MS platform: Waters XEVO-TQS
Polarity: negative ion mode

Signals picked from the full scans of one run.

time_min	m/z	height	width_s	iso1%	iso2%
8.02	256.182	7.0e7	8	-	-
8.02	256.117	7.0e7	8	-	-
8.02	255.861	6.9e7	8	-	-
8.02	255.797	6.8e7	8	-	-
8.02	256.053	6.7e7	8	-	-
8.02	256.246	6.7e7	10	-	-
8.02	255.925	6.5e7	8	-	-
8.02	256.310	6.4e7	8	-	-
8.02	134.770	3.7e7	100	-	-
8.02	132.785	3.2e7	128	-	-
8.02	134.706	3.2e7	100	-	-
8.02	132.849	3.2e7	100	-	-
8.02	132.721	3.1e7	110	-	-
8.02	133.041	3.1e7	102	-	-
8.02	132.913	3.0e7	124	-	-
8.02	132.529	2.8e7	96	-	-
8.02	132.977	2.7e7	128	-	-
8.02	134.386	2.1e7	49	-	-
8.02	133.169	2.1e7	96	-	-
8.02	257.398	1.9e7	14	-	-
8.02	257.462	1.9e7	10	-	-
8.02	257.270	1.6e7	8	-	-
8.02	257.526	1.6e7	27	-	-
8.02	257.654	1.6e7	47	-	-
8.02	257.334	1.5e7	14	-	-
8.02	132.401	1.5e7	98	-	-
8.02	257.590	1.5e7	55	-	-
8.02	253.876	1.4e7	45	-	-
8.02	136.819	1.4e7	104	-	-
8.02	136.691	1.3e7	88	-	-
8.02	257.718	1.3e7	80	-	-
8.02	132.337	1.3e7	49	-	-
8.02	323.030	1.3e7	12	-	-
8.02	133.233	1.2e7	114	-	-
8.02	253.940	1.2e7	77	-	-
8.02	254.004	1.2e7	53	-	-
8.12	403.257	7.6e7	8	-	-
8.12	403.193	7.2e7	6	-	-
8.12	403.321	7.1e7	6	-	-
8.12	403.000	7.1e7	8	-	-
8.12	403.128	7.0e7	10	-	-
8.12	403.449	6.9e7	8	-	-
8.12	403.064	6.9e7	8	-	-
8.12	403.385	6.8e7	8	-	-
8.12	402.936	5.9e7	8	-	-
8.12	281.282	5.9e7	6	-	-
8.12	402.872	5.8e7	6	-	-
8.12	281.154	5.7e7	6	-	-
8.12	281.218	5.5e7	6	-	-
8.12	281.090	5.4e7	8	-	-
8.12	281.026	5.3e7	8	-	-
8.12	403.513	5.3e7	10	-	-
8.12	402.808	5.1e7	10	-	-
8.12	280.962	5.1e7	8	-	-
8.12	280.898	4.8e7	10	-	-
8.12	403.577	4.7e7	8	-	-
8.12	280.770	4.5e7	8	-	-
8.12	280.834	4.4e7	8	-	-
8.12	281.538	4.1e7	6	-	-
8.12	403.641	4.0e7	10	-	-
8.12	402.744	3.7e7	10	-	-
8.12	403.705	3.0e7	12	-	-
8.12	280.706	2.7e7	6	-	-
8.12	178.316	2.3e7	73	-	-
8.12	404.409	1.9e7	12	-	-
8.12	404.025	1.6e7	12	-	-
8.22	178.444	4.8e7	77	-	-
8.22	180.813	3.7e7	77	-	-
8.22	180.749	3.7e7	88	-	-
8.22	156.223	1.4e7	86	-	-
8.26	179.020	5.9e7	90	-	-
8.26	180.685	3.8e7	77	-	-
8.26	180.877	3.6e7	75	-	-
8.26	180.557	3.5e7	67	-	-
8.26	180.493	3.1e7	69	-	-
8.26	180.429	2.7e7	75	-	-
8.26	157.952	2.5e7	112	-	-
8.26	156.159	2.0e7	112	-	-
8.26	179.340	1.3e7	80	-	-
8.29	178.892	6.6e7	82	-	-
8.29	178.956	6.0e7	90	-	-
8.29	179.148	4.8e7	77	-	-
8.29	181.005	3.5e7	69	-	-
8.29	181.197	2.3e7	77	-	-
8.29	181.261	1.3e7	77	-	-
8.33	180.941	3.8e7	86	-	-
8.33	155.839	3.0e7	131	-	-
8.33	155.711	2.9e7	126	-	-
8.33	155.775	2.9e7	133	-	-
8.33	181.133	2.6e7	88	-	-
8.33	157.888	2.6e7	108	-	-
8.33	156.095	2.4e7	104	-	-
8.33	180.365	2.3e7	77	-	-
8.33	157.376	1.7e7	90	-	-
8.36	158.016	2.5e7	104	-	-
8.36	155.326	1.2e7	112	-	-
8.39	180.621	3.3e7	82	-	-
8.39	181.069	3.3e7	69	-	-
8.39	155.903	2.9e7	133	-	-
8.43	459.791	9.6e7	20	-	-
